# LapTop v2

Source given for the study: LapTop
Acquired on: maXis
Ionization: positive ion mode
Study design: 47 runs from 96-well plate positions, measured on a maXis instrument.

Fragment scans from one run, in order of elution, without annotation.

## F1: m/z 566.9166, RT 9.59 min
92.0697 / 8
94.0938 / 8
104.9941 / 15
127.9760 / 9
158.9643 / 100
191.0051 / 9
196.9821 / 9
199.1622 / 10
226.9524 / 99
227.9580 / 15
236.1290 / 8
252.8694 / 9
265.1402 / 8
281.3007 / 15
282.2749 / 9
294.9398 / 16
298.1005 / 9
298.9251 / 11
360.0874 / 9
362.9342 / 9
565.3600 / 8
565.4012 / 15

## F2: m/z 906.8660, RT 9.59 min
158.9647 / 23
201.9842 / 7
217.1323 / 7
226.9527 / 100
294.9366 / 17
362.9256 / 67
363.9304 / 12
365.1351 / 7
430.9138 / 95
431.9194 / 9
432.9190 / 8
498.9055 / 38
499.8998 / 15
566.8888 / 28
567.8860 / 7
634.8738 / 55
635.8797 / 7
702.8635 / 21
770.8460 / 30
838.8458 / 12
872.6157 / 9
902.6846 / 7

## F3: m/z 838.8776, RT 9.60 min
81.9568 / 2
158.9635 / 46
159.9688 / 2
175.9642 / 2
226.9514 / 100
227.9587 / 3
265.9617 / 3
294.9423 / 5
313.1068 / 2
362.9251 / 29
362.9685 / 2
363.9362 / 3
367.2509 / 2
370.8493 / 2
430.9129 / 18
431.9146 / 4
470.2359 / 2
498.8996 / 4
500.9060 / 2
511.8064 / 2
766.0189 / 3
836.6032 / 2

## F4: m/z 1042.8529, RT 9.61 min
158.9637 / 22
226.9518 / 100
228.9815 / 8
294.9414 / 12
362.9258 / 64
363.9290 / 17
430.9131 / 80
498.9010 / 40
499.9033 / 10
566.8907 / 49
567.8812 / 8
634.8749 / 40
635.8778 / 8
702.8613 / 32
703.8834 / 8
770.8506 / 40
838.8303 / 28
839.8571 / 9
872.8556 / 8
906.8225 / 32
907.8397 / 10
974.8026 / 12

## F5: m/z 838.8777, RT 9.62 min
152.0145 / 2
158.9640 / 11
159.9668 / 2
226.9521 / 100
227.9562 / 4
228.9600 / 2
294.9407 / 14
362.9269 / 52
363.9308 / 5
430.9146 / 61
431.9197 / 6
432.9151 / 3
498.9055 / 21
566.8870 / 19
567.8991 / 2
568.8822 / 4
634.8760 / 9
636.8865 / 2
702.8600 / 9
702.9285 / 3
703.8630 / 3
770.8575 / 4

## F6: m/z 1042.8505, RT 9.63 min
158.9659 / 25
226.9523 / 69
227.9503 / 8
228.9614 / 6
294.9359 / 9
362.9273 / 59
430.9132 / 100
431.9157 / 6
498.8990 / 43
566.8898 / 37
634.8748 / 29
635.8848 / 8
702.8657 / 37
703.8717 / 7
770.8557 / 37
770.9636 / 6
771.9210 / 7
838.8373 / 13
906.8414 / 15
907.8445 / 6
940.8370 / 9
974.8178 / 11

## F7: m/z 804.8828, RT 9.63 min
67.9231 / 5
158.9631 / 25
160.9667 / 5
226.9523 / 100
226.9902 / 10
227.9583 / 7
294.9389 / 11
362.9277 / 37
363.9426 / 6
430.9117 / 56
430.9693 / 5
431.9206 / 6
432.9168 / 6
498.8988 / 20
566.8991 / 24
634.8749 / 22
657.2070 / 5
702.8564 / 16
756.4719 / 5
765.8976 / 6
770.8481 / 12
802.5967 / 6

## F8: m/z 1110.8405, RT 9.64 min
102.9562 / 3
158.9644 / 22
159.9706 / 4
226.9516 / 100
227.9596 / 13
294.9408 / 18
362.9268 / 24
376.9518 / 4
430.9130 / 33
431.9221 / 4
432.9197 / 4
498.7940 / 4
498.9030 / 21
499.9449 / 3
566.8876 / 19
568.9062 / 3
634.8797 / 7
702.8669 / 8
770.8510 / 8
838.8473 / 7
906.8383 / 5
1107.7770 / 4

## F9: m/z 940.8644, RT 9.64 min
158.9632 / 37
226.9509 / 100
227.9541 / 10
294.9379 / 12
362.9312 / 60
401.9351 / 9
430.9158 / 83
431.9268 / 9
498.9011 / 20
499.9053 / 12
566.8875 / 26
634.8741 / 9
635.8646 / 10
702.8621 / 25
741.8740 / 8
750.3967 / 8
770.8510 / 22
770.9313 / 9
838.8350 / 11
838.8514 / 17
839.8501 / 10
906.8322 / 9

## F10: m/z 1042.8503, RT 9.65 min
158.9650 / 19
226.9509 / 100
227.9833 / 9
283.1579 / 7
294.9417 / 10
362.9266 / 61
363.9243 / 12
422.8788 / 6
430.9141 / 97
432.9022 / 7
498.9026 / 37
508.9352 / 7
566.8904 / 38
634.8791 / 36
636.9176 / 7
702.8628 / 36
703.8776 / 8
770.8501 / 35
838.8455 / 15
906.8192 / 23
942.3005 / 7
974.8135 / 7

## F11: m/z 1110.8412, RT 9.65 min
134.0207 / 16
158.9634 / 29
226.9516 / 100
294.9402 / 12
362.9268 / 37
430.9132 / 50
431.9233 / 19
498.8994 / 46
566.7985 / 16
566.8941 / 61
634.8662 / 66
691.4091 / 12
702.8600 / 68
703.8745 / 13
770.8539 / 35
838.8459 / 31
906.8276 / 17
974.8167 / 48
975.7994 / 15
975.8507 / 13
1009.7853 / 17
1042.7950 / 19

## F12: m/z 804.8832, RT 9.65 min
51.0313 / 7
158.9652 / 29
226.9510 / 100
227.9573 / 11
228.9602 / 7
265.9663 / 8
294.9403 / 11
362.9227 / 42
366.9153 / 7
399.2917 / 8
400.7394 / 7
430.9122 / 52
431.9161 / 9
477.1212 / 7
498.8942 / 36
566.8832 / 17
568.8218 / 7
634.8787 / 14
702.8537 / 10
770.8438 / 9
801.3041 / 7
802.4402 / 9

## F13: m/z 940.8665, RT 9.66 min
158.9646 / 23
226.9509 / 100
249.0745 / 12
265.9708 / 14
286.9992 / 12
308.9681 / 11
362.9218 / 49
395.2409 / 12
430.9096 / 81
469.9251 / 22
498.8949 / 16
507.2542 / 11
566.8847 / 35
568.2813 / 11
580.9209 / 11
634.8900 / 15
647.0146 / 11
702.8546 / 38
795.5460 / 11
873.1078 / 16
938.2454 / 13
938.6840 / 13

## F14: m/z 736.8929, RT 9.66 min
138.0587 / 9
142.9211 / 9
226.9514 / 100
227.0175 / 9
227.9578 / 9
228.9632 / 13
287.1472 / 9
294.9396 / 13
297.2459 / 10
362.9273 / 42
430.9126 / 26
498.9071 / 11
499.9045 / 9
514.6982 / 9
566.8828 / 12
587.5847 / 10
601.1934 / 9
634.8698 / 11
634.8855 / 12
699.5062 / 10
702.4704 / 9
702.8677 / 13

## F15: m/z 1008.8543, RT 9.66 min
158.9618 / 25
226.9522 / 100
294.9425 / 13
362.9276 / 28
430.9127 / 62
432.1641 / 13
466.2121 / 13
498.8987 / 12
566.8809 / 28
587.5461 / 13
634.8927 / 13
645.5183 / 13
646.8680 / 13
741.8679 / 13
770.8639 / 15
783.8262 / 12
804.8375 / 14
870.9409 / 13
944.2916 / 12
946.7742 / 14
985.4844 / 14
1005.9028 / 12

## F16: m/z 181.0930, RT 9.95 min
54.0800 / 12
87.0229 / 9
89.9447 / 7
93.0202 / 11
95.9716 / 7
97.9684 / 100
98.9737 / 11
100.9308 / 22
113.9630 / 17
114.9340 / 9
118.9473 / 11
120.9503 / 12
125.0634 / 8
138.9617 / 10
140.9516 / 12
141.9556 / 31
148.9842 / 16
154.0189 / 14
157.9753 / 8
160.9712 / 10
162.8995 / 8
172.0995 / 12
